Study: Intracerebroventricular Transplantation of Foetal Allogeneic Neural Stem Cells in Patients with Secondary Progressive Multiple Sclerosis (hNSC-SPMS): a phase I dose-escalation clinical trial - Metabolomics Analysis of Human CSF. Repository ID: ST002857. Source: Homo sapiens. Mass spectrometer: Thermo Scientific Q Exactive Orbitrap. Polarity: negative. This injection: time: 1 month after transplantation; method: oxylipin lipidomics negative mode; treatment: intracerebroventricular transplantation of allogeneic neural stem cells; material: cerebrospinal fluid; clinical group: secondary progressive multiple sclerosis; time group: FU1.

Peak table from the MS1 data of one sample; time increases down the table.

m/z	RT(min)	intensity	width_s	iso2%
343.2965	3.88	2.2e4	2	-
573.3648	3.89	2.4e4	3	-
375.0246	3.90	3.0e5	4	19
241.1444	3.90	1.0e5	4	-
386.2916	3.90	4.7e4	2	-
197.1540	3.90	4.3e4	4	-
393.1051	3.90	2.8e4	4	-
357.0141	3.90	3.1e5	3	15
431.1840	3.90	2.7e5	2	-
211.0607	3.90	9.0e4	2	-
285.1344	3.90	8.7e4	3	-
421.1569	3.90	3.2e4	2	-
411.0012	3.90	3.0e4	4	-
311.0631	3.91	5.5e4	2	-
225.1493	3.91	3.1e4	10	-
302.0049	3.91	2.5e5	2	-
303.0025	3.91	1.7e5	2	-
427.0325	3.91	1.7e5	2	49
437.0614	3.91	1.3e5	2	70
368.9933	3.91	1.1e5	2	-
228.9658	3.91	8.3e4	2	-
481.0876	3.91	3.7e4	2	-
343.0527	3.91	3.4e4	5	-
347.0115	3.91	2.8e4	4	-
304.0019	3.91	2.6e4	1	-
365.0347	3.92	3.1e5	2	14
235.0073	3.92	4.8e4	2	-
249.1493	3.92	4.3e4	1	-
150.0118	3.92	4.3e4	4	-
371.8127	3.92	2.8e4	2	-
445.9942	3.92	2.1e4	1	-
150.9878	3.93	1.7e5	3	-
150.0081	3.93	1.5e5	3	-
375.0600	3.93	1.2e5	2	-
249.9782	3.93	4.5e4	9	-
429.0474	3.93	4.4e4	3	-
223.3779	3.93	4.1e4	5	-
444.9955	3.93	2.4e4	1	-
452.0731	3.93	2.1e4	1	-
151.0053	3.93	9.8e4	6	-
479.1085	3.93	7.5e4	2	-
283.1553	3.93	5.7e4	2	-
417.0717	3.93	2.9e4	3	-
151.9874	3.93	2.0e4	1	-
431.0329	3.94	3.1e5	3	17
282.9949	3.94	1.2e5	3	-
224.0321	3.94	1.1e5	4	-
302.0221	3.94	1.0e5	2	-
335.0034	3.94	9.3e4	2	45
435.0822	3.94	9.3e4	2	-
303.0202	3.94	3.1e4	2	-
283.9944	3.94	2.7e4	5	-
493.1239	3.94	2.1e4	1	-
527.0207	3.94	2.7e5	2	28
436.9700	3.94	8.3e4	2	-
229.1441	3.94	6.4e4	5	-
562.9973	3.94	3.6e4	2	-
573.0262	3.94	2.8e4	2	-
284.9918	3.94	2.4e4	3	-
311.1863	3.94	2.3e4	2	-
271.1917	3.95	1.2e5	3	-
266.1036	3.95	1.0e5	3	-
571.1656	3.95	7.6e4	2	-
450.0438	3.95	2.2e4	6	-
357.2285	3.95	2.1e4	3	-
320.1901	3.96	7.0e4	3	-
391.2704	3.96	5.7e4	6	-
222.6790	3.97	5.4e4	4	-
291.0160	3.98	1.6e5	2	-
233.0281	3.98	9.6e4	2	-
421.0303	3.98	8.7e4	3	17
307.1904	3.98	4.5e4	4	-
285.2073	3.99	2.5e5	3	-
284.9744	3.99	4.2e4	3	-
388.3436	4.00	3.2e4	2	-
743.4592	4.00	2.0e4	3	-
389.2547	4.01	2.2e4	7	-
345.0682	4.01	1.1e5	2	-
501.0516	4.01	5.1e4	2	-
687.3181	4.02	1.2e5	4	-
447.3115	4.02	6.0e4	2	-
511.0803	4.02	5.2e4	1	-
493.0696	4.02	4.1e4	4	-
341.1790	4.02	2.6e4	1	-
158.0812	4.02	2.2e4	1	-
312.5054	4.03	2.6e5	2	-
296.5175	4.03	1.4e5	2	-
239.0230	4.03	1.2e5	2	-
458.9682	4.03	5.8e4	3	-
277.1443	4.03	4.3e4	3	-
257.2123	4.03	4.3e4	9	-
153.0577	4.03	3.5e4	3	-
317.0546	4.03	1.9e5	3	-
133.0678	4.03	1.7e5	3	-
413.0031	4.03	1.2e5	2	-
159.0085	4.03	1.0e5	3	-
138.0259	4.03	9.5e4	3	-
343.0530	4.03	6.8e4	2	-
353.0492	4.03	4.3e4	3	-
455.9853	4.03	4.1e4	3	-
455.9692	4.03	3.6e4	2	-
395.0041	4.03	3.3e4	3	-
415.0022	4.03	2.7e4	3	-
116.0241	4.03	2.2e4	8	-
316.0576	4.04	2.7e5	2	-
381.0537	4.04	1.6e5	3	38
680.0759	4.04	1.4e5	2	41
416.0017	4.04	1.3e5	3	22
281.0160	4.04	9.8e4	2	-
403.1104	4.04	5.8e4	3	-
151.0785	4.04	5.2e4	2	-
333.1384	4.04	5.1e4	5	-
456.9678	4.04	4.9e4	2	-
341.0738	4.04	4.5e4	2	-
287.2225	4.04	4.2e4	3	-
361.0632	4.04	3.9e4	2	-
190.0978	4.04	3.7e4	2	-
127.0378	4.04	3.5e4	3	-
457.9691	4.04	3.1e4	2	-
403.0484	4.04	2.8e4	2	-
282.0156	4.04	2.7e4	2	-
325.2383	4.04	2.7e4	4	-
225.1111	4.04	2.5e4	2	-
231.9315	4.04	2.1e4	21	-
312.4984	4.04	3.2e5	2	-
297.5797	4.04	2.1e5	2	16
558.0171	4.04	1.9e5	3	18
296.5110	4.04	1.7e5	2	-
451.0227	4.04	1.4e5	2	-
435.2960	4.04	9.5e4	2	-
313.4959	4.04	8.8e4	2	-
139.0059	4.04	7.2e4	33	-
264.9831	4.04	5.7e4	2	-
297.5082	4.04	4.0e4	2	-
107.0237	4.04	2.4e4	24	-
130.0498	4.04	2.1e4	11	-
452.9708	4.04	2.1e4	3	-
240.0635	4.05	1.0e5	3	-
314.4905	4.05	4.3e4	3	-
525.0413	4.05	3.7e4	3	-
238.6725	4.05	2.7e4	6	-
148.9177	4.05	2.0e4	9	-
458.0009	4.05	7.6e4	4	-
313.6643	4.05	5.6e4	3	-
222.6789	4.05	5.3e4	4	-
579.9994	4.05	2.1e4	1	-
157.0496	4.06	2.2e4	20	-
495.0488	4.06	2.7e5	2	26
485.0199	4.06	4.6e4	2	-
451.0410	4.06	3.3e4	2	-
223.3751	4.07	5.9e4	6	-
487.0173	4.07	2.2e4	2	-
541.0365	4.07	2.0e4	2	-
385.0815	4.08	3.2e4	2	-
389.2551	4.08	2.5e4	7	-
222.6831	4.08	2.3e4	6	-
127.0385	4.09	2.3e4	3	-
215.1648	4.10	8.0e4	5	-
277.1810	4.10	7.2e4	2	-
371.2441	4.10	6.1e4	3	-
315.1811	4.10	5.3e4	3	-
569.1714	4.11	1.0e5	2	-
209.0123	4.11	3.9e4	2	-
365.0347	4.11	2.4e4	3	-
301.0233	4.11	3.2e5	3	-
419.0509	4.11	1.4e5	2	19
301.0058	4.11	1.3e5	4	-
425.0535	4.11	1.2e5	3	59
432.0327	4.11	1.0e5	3	-
315.0216	4.11	9.6e4	3	-
375.0416	4.11	9.5e4	2	-
433.0299	4.11	5.5e4	6	-
302.0225	4.11	4.5e4	4	-
367.0140	4.11	4.3e4	3	-
116.9196	4.11	3.5e4	17	-
302.0055	4.11	2.2e4	3	-
285.2073	4.12	1.3e5	3	-
247.1702	4.12	8.4e4	2	-
747.3760	4.12	8.1e4	4	-
307.1895	4.12	2.7e4	3	-
391.2855	4.13	8.3e4	2	-
525.0414	4.13	5.4e4	2	27
329.0735	4.13	4.2e4	4	-
422.3278	4.13	5.2e4	2	-
434.9911	4.13	2.4e4	3	-
229.1805	4.14	3.9e4	3	-
300.2182	4.14	3.1e4	4	-
500.0908	4.14	2.2e4	20	-
475.3067	4.15	9.1e4	2	-
393.1510	4.15	8.2e4	2	-
315.1347	4.15	4.3e4	2	-
303.9887	4.15	4.0e4	20	-
317.1066	4.15	3.3e4	4	-
161.8931	4.15	2.9e4	20	-
387.1341	4.15	2.9e4	2	-
283.2282	4.15	2.1e4	19	-
405.1066	4.15	2.0e4	2	-
429.3010	4.15	3.1e5	2	-
277.1446	4.15	9.1e4	2	-
497.2889	4.15	5.9e4	2	-
311.0631	4.16	4.6e4	6	-
575.0703	4.16	2.3e4	4	-
499.0723	4.17	2.3e4	2	-
387.2391	4.17	6.9e4	3	-
274.9720	4.17	4.2e4	2	-
453.0364	4.17	2.1e4	2	-
503.0310	4.18	3.2e5	2	56
513.0594	4.18	3.0e5	2	26
307.1587	4.18	3.0e5	2	10
423.0096	4.18	2.1e5	2	16
304.9645	4.18	2.0e5	2	-
232.9245	4.18	8.7e4	2	-
495.0491	4.18	7.7e4	3	23
627.0370	4.18	7.1e4	2	28
557.0857	4.18	7.1e4	2	24
512.9786	4.18	6.0e4	2	-
350.9699	4.18	4.9e4	2	-
434.9626	4.18	4.5e4	2	-
305.9636	4.18	4.2e4	2	-
347.0114	4.18	4.1e4	2	-
507.0280	4.18	3.8e4	3	-
284.9744	4.18	3.6e4	2	-
380.9967	4.18	2.8e4	2	-
530.0499	4.18	2.8e4	2	-
581.0477	4.18	2.4e4	2	-
467.0537	4.18	2.0e4	2	-
313.1817	4.19	3.1e4	2	-
249.9782	4.19	3.5e4	20	-
795.3760	4.20	2.7e4	3	-
385.3074	4.20	2.5e4	2	-
271.2281	4.21	1.2e5	12	-
292.9953	4.21	2.6e4	3	-
435.0822	4.22	7.6e4	4	-
302.0225	4.22	4.2e4	3	-
429.0471	4.22	2.1e4	2	-
425.0536	4.23	2.2e5	3	49
226.9867	4.23	8.0e4	2	-
401.1230	4.23	4.9e4	2	-
367.0141	4.23	4.8e4	2	-
233.0281	4.23	4.7e4	3	-
479.1082	4.23	4.3e4	3	-
222.6781	4.23	8.6e4	3	-
291.0161	4.23	8.2e4	2	-
283.0860	4.23	8.0e4	4	-
323.1067	4.23	7.7e4	3	-
240.0638	4.23	7.1e4	12	-
325.1037	4.23	3.4e4	2	-
216.1236	4.23	3.4e4	56	-
269.0343	4.23	3.3e4	2	-
365.0734	4.23	2.8e4	3	-
377.1621	4.23	2.7e4	2	-
439.0536	4.23	2.7e4	1	-
223.3761	4.24	1.6e5	1	-
349.0554	4.24	8.5e4	3	-
265.5989	4.24	3.5e4	3	-
383.2417	4.24	1.9e5	2	-
222.6833	4.24	8.9e4	2	-
451.2293	4.24	2.6e4	2	-
365.1405	4.25	1.1e5	6	-
373.2129	4.25	3.2e4	2	-
355.1117	4.25	2.5e4	6	-
243.1966	4.26	4.4e4	3	-
319.1225	4.26	2.5e4	7	-
517.0310	4.26	2.2e4	5	-
559.3854	4.26	7.9e4	4	-
284.9744	4.26	7.1e4	4	-
376.0247	4.26	3.5e4	5	-
499.0725	4.27	2.6e5	2	56
509.1006	4.27	1.8e5	2	27
463.0958	4.27	1.6e5	2	25
313.2386	4.27	9.2e4	3	-
243.0356	4.27	5.3e4	7	-
229.1804	4.27	3.9e4	9	-
389.2550	4.27	2.5e4	2	-
242.0378	4.28	6.9e4	6	-
553.1274	4.28	5.7e4	2	-
321.1743	4.28	7.2e4	3	-
416.3746	4.28	3.6e4	2	-
377.0213	4.28	2.3e4	6	-
527.0207	4.29	2.9e5	2	28
375.0246	4.29	1.3e5	5	-
409.0222	4.29	8.4e4	2	43
562.9973	4.29	4.0e4	2	64
358.0137	4.29	3.9e4	5	-
377.0388	4.29	3.8e4	3	-
441.0331	4.29	3.0e4	3	-
297.2437	4.29	2.6e5	3	-
436.9707	4.29	8.6e4	2	29
573.0263	4.29	6.7e4	2	30
595.0084	4.29	3.5e4	3	-
391.2702	4.29	2.1e4	3	-
365.2310	4.29	2.1e4	3	-
171.1382	4.29	2.1e4	6	-
167.0192	4.30	2.3e5	4	-
299.2231	4.30	4.1e4	4	-
195.0144	4.30	3.0e4	3	-
168.0188	4.30	2.7e4	3	-
282.9950	4.31	1.0e5	4	-
485.0200	4.31	4.9e4	3	-
307.0472	4.31	5.0e4	2	-
365.0347	4.31	3.4e4	3	-
127.0375	4.31	2.3e4	12	-
277.1843	4.32	1.5e5	7	-
223.3757	4.32	7.4e4	4	-
433.0121	4.32	4.0e4	4	-
239.4455	4.32	2.8e4	7	-
479.0177	4.32	2.8e4	2	-
312.5057	4.33	8.9e4	3	-
525.0413	4.33	4.6e4	2	39
291.1606	4.33	4.1e4	4	-
353.0492	4.33	3.5e4	3	-
300.0256	4.34	3.1e5	6	-
301.0233	4.34	2.1e5	6	-
317.0715	4.34	1.8e5	3	-
627.1646	4.34	1.8e5	1	29
415.3179	4.34	1.5e5	2	-
387.0973	4.34	1.1e5	2	-
269.0340	4.34	1.0e5	3	-
381.0536	4.34	8.0e4	3	-
425.0536	4.34	7.0e4	5	57
403.1105	4.34	5.5e4	3	-
519.1031	4.34	4.6e4	2	-
363.0772	4.34	3.5e4	3	-
292.9952	4.34	2.9e4	4	-
415.0035	4.34	2.7e4	2	-
379.2688	4.34	2.5e4	9	-
472.3393	4.34	2.5e4	3	-
267.0546	4.34	2.1e4	2	-
313.5035	4.34	2.1e4	2	-
313.6573	4.34	1.6e5	3	13
312.4960	4.34	1.0e5	1	-
459.0070	4.34	5.8e4	3	-
558.0172	4.34	3.5e4	3	-
413.0030	4.34	3.4e4	2	-
359.7949	4.34	2.9e4	2	-
416.0023	4.34	2.3e4	3	-
417.0007	4.34	2.1e4	2	-
463.0594	4.35	1.4e5	2	24
517.0462	4.35	7.4e4	3	58
527.0753	4.35	4.2e4	2	-
323.1683	4.35	3.8e4	5	-
437.0248	4.35	3.8e4	2	-
318.9801	4.35	3.2e4	2	-
458.0013	4.35	2.8e4	4	-
409.2727	4.36	1.3e5	2	27
299.2588	4.36	4.9e4	4	-
456.3446	4.36	2.3e4	2	-
785.5071	4.36	2.2e4	3	-
144.0444	4.36	2.0e4	2	-
575.0704	4.36	8.5e4	2	47
227.0040	4.36	3.3e4	4	-
127.0384	4.36	2.3e4	11	-
225.0072	4.37	3.0e5	8	-
521.0826	4.37	2.3e5	3	28
585.0990	4.37	9.8e4	2	33
226.9866	4.37	5.0e4	4	-
367.0141	4.37	3.4e4	1	-
407.2571	4.38	1.2e5	2	39
448.0646	4.38	7.1e4	5	-
248.9602	4.38	4.5e4	43	-
436.0824	4.38	4.4e4	2	-
437.0787	4.38	3.2e4	1	-
279.1635	4.39	1.1e5	2	-
449.0614	4.39	6.4e4	4	-
377.2730	4.39	2.4e5	33	-
301.0054	4.39	1.2e5	3	-
465.1110	4.39	8.7e4	3	-
133.9848	4.40	3.2e5	2	-
357.0137	4.40	2.3e5	5	-
179.0190	4.40	1.9e5	2	-
152.9671	4.40	1.3e5	3	-
212.0452	4.40	1.3e5	3	-
132.9750	4.40	8.7e4	3	-
151.9873	4.40	6.2e4	3	-
165.4931	4.40	5.6e4	3	-
125.0344	4.40	4.4e4	5	-
147.0293	4.40	2.7e5	3	-
166.2628	4.40	2.5e5	1	-
165.8153	4.40	2.4e5	2	-
193.0351	4.40	1.4e5	3	-
477.1289	4.40	1.2e5	3	-
455.0725	4.40	8.4e4	3	-
213.0250	4.40	7.8e4	3	-
165.5569	4.40	7.4e4	3	-
377.1614	4.40	6.1e4	4	-
168.0188	4.41	1.7e5	3	-
427.0678	4.41	1.5e5	4	-
136.9720	4.41	1.5e5	2	-
632.0360	4.41	1.4e5	5	-
164.5877	4.41	1.1e5	3	-
358.0141	4.41	9.9e4	2	-
195.0145	4.41	7.2e4	3	-
358.9935	4.41	7.1e4	4	-
411.0189	4.41	4.3e4	5	-
137.0263	4.41	3.2e5	3	-
431.0325	4.41	3.1e5	3	-
153.0020	4.41	2.6e5	3	-
213.0426	4.41	7.7e4	3	-
393.1047	4.41	7.3e4	4	-
233.0280	4.42	1.5e5	3	-
